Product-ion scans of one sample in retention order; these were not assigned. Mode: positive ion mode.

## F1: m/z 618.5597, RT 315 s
205.0525 27
265.0945 18
357.0885 22
455.1849 22
481.0947 100
482.0849 26
488.0914 71
489.0970 22
547.2412 65
575.2336 30

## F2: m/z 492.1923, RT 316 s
137.0600 30
200.9932 89
338.0752 98
355.0987 100
356.0535 34
368.1147 29
461.1310 40
473.1025 40
474.0802 57
475.0414 35

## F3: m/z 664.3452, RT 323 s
205.0759 33
551.2392 64
552.2502 21
591.1997 38
607.3243 100
608.3505 31
619.2057 39
644.9966 20
645.9030 21
647.3366 27

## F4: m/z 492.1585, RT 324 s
200.9958 29
337.0192 21
338.0781 86
354.1177 12
355.0623 50
401.1516 12
461.9214 13
473.0566 14
474.1464 100
475.1317 56

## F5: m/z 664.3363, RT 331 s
550.1647 13
551.2285 51
552.3042 15
592.1475 11
599.7719 14
607.0143 12
607.2939 100
608.2859 49
634.1298 13
646.0909 18

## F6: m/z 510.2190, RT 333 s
399.9279 26
449.1121 29
474.1192 24
475.0899 40
480.8991 19
482.9414 20
491.1190 75
492.2085 100
493.1912 67
499.5189 30

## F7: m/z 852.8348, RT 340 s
380.2729 4
398.3570 30
399.3490 22
706.4274 94
707.4387 100
708.3377 40
850.4721 4

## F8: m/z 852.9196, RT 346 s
381.3990 5
398.3458 18
399.3493 11
706.3696 69
707.3911 100
708.3904 41

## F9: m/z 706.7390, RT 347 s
368.3659 6
380.3398 10
398.3331 60
399.3672 38
400.3034 6
560.3029 100
560.4382 10
561.3297 65
562.3816 23
704.4559 8

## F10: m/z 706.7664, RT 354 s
398.3136 62
399.2962 31
560.3432 100
561.3220 85
562.3572 26
664.0114 8
681.5327 7
689.2347 8
689.4573 8
690.1744 6

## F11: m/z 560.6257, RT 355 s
380.3164 37
398.3629 100
399.3558 59
435.0744 44
449.7341 46
503.1260 65
530.4113 35
542.1833 73
543.1047 52
544.6805 36

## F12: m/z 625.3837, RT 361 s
364.1079 6
460.1123 10
462.1462 11
463.1070 2
487.1199 2
488.1205 100
489.0770 32
490.0911 7

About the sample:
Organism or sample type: Fungi
MS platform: amaZon X
Preparation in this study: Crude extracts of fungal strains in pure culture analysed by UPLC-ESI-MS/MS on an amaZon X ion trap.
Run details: method: UPLC-ESI-MS/MS, amaZon X; setting: root endosphere isolate; material: crude extract of pure fungal culture
Title: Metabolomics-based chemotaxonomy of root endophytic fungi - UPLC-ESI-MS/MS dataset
